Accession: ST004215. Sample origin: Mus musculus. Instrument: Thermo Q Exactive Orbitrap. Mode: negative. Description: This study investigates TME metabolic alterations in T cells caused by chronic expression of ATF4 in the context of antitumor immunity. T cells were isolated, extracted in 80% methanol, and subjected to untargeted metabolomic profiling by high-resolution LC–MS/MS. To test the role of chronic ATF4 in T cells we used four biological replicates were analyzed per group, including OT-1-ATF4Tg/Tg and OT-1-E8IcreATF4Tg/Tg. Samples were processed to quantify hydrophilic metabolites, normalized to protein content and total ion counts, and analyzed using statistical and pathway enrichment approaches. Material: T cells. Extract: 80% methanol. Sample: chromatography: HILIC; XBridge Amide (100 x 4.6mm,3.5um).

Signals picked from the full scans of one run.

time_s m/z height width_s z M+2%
771 795.9649 9.2e4 8 - -
771 283.0286 8.5e4 27 - -
771 368.9770 7.3e4 17 - -
771 735.9441 5.5e4 8 - -
772 246.9809 3.8e5 22 - -
772 278.9864 1.5e5 25 - -
772 116.0756 7.1e4 20 - -
772 653.9388 5.3e4 7 - -
772 426.9616 3.9e4 13 - -
772 273.0222 3.4e4 22 - -
774 299.0058 6.3e4 13 - -
774 301.4746 4.5e4 15 - -
774 129.0189 4.5e4 10 - -
774 207.0885 4.2e4 13 - -
774 184.0727 4.0e4 25 - -
774 130.0396 3.8e4 12 - -
774 362.0509 3.1e4 25 - -
776 134.0472 2.8e5 430 - -
776 130.0821 2.6e5 17 - -
776 293.9866 1.5e5 23 - -
776 402.0110 1.4e5 20 - -
776 538.9600 9.9e4 10 - -
776 252.9921 8.8e4 20 - -
776 294.4842 8.4e4 18 - -
776 116.0673 7.7e4 22 - -
776 262.9549 6.5e4 36 - -
776 264.4738 6.3e4 20 - -
776 691.9678 6.0e4 15 - -
776 196.9942 6.0e4 7 - -
776 286.9737 5.7e4 22 - -
776 156.9651 5.1e4 27 - -
776 516.9729 4.4e4 15 - -
776 124.0503 2.3e4 27 - -
777 263.4750 4.5e5 27 2 -
777 78.9592 3.3e5 12 - -
777 506.9918 3.2e5 25 1 -
777 217.0029 2.8e5 47 - -
777 609.9630 1.4e5 18 - -
777 172.9579 1.3e5 12 - -
777 173.0041 1.1e5 8 - -
777 85.0047 1.1e5 75 - -
777 154.0620 1.1e5 15 - -
777 130.9571 6.7e4 8 - -
777 203.0230 5.7e4 53 - -
777 232.9787 5.5e4 8 - -
777 344.9585 5.0e4 17 - -
777 130.0759 3.6e4 51 - -
777 352.9456 2.7e4 25 - -
779 116.9285 5.6e4 8 - -
779 154.0509 3.6e4 29 - -
781 140.8397 3.6e5 7 - -
781 259.0221 8.7e4 25 - -
781 204.9704 7.3e4 24 - -
781 113.0357 6.2e4 360 - -
781 89.0152 5.7e4 18 - -
781 647.9316 4.9e4 19 - -
781 119.0392 4.6e4 12 - -
781 318.5117 4.6e4 15 - -
781 423.9925 3.2e4 17 - -
781 311.4690 3.0e4 22 - -
781 119.0698 2.7e4 187 - -
781 60.9929 2.3e4 19 - -
782 178.9727 3.5e5 71 - -
782 89.1129 2.9e5 12 - -
782 130.2433 2.5e5 12 - -
782 89.0470 1.5e5 35 - -
782 88.9372 1.4e5 22 - -
782 130.1272 1.3e5 35 - -
782 260.9756 1.1e5 40 - -
782 116.2031 8.8e4 12 - -
782 427.0252 7.4e4 17 - -
782 565.9269 5.6e4 17 - -
782 308.4910 4.8e4 18 - -
782 115.9416 3.8e4 17 - -
782 130.0755 3.1e4 13 - -
782 113.0608 2.4e4 36 - -
782 175.0723 2.1e4 24 - -
784 195.1136 3.7e4 24 - -
784 90.0303 3.2e4 14 - -
786 587.9800 2.0e5 24 1 17
786 141.0636 1.3e5 25 - -
786 543.9434 9.8e4 19 - -
786 116.0677 7.0e4 22 - -
786 123.0279 5.9e4 8 - -
786 197.0931 3.9e4 49 - -
786 136.0074 2.8e4 14 - -
787 196.9832 3.9e4 17 - -
787 158.9950 3.5e4 135 - -
787 152.0647 3.2e4 29 - -
787 165.0783 2.7e4 101 - -
789 222.0981 1.2e5 479 - -
789 116.0757 7.7e4 46 - -
789 176.9837 3.8e4 49 - -
789 96.9874 2.9e4 53 - -
789 211.0724 2.3e4 12 - -
789 234.1077 2.2e4 19 - -
791 326.1106 6.3e4 356 - -
791 119.0310 4.8e4 12 - -
791 89.0353 4.3e4 8 - -
791 189.0670 2.8e4 32 - -
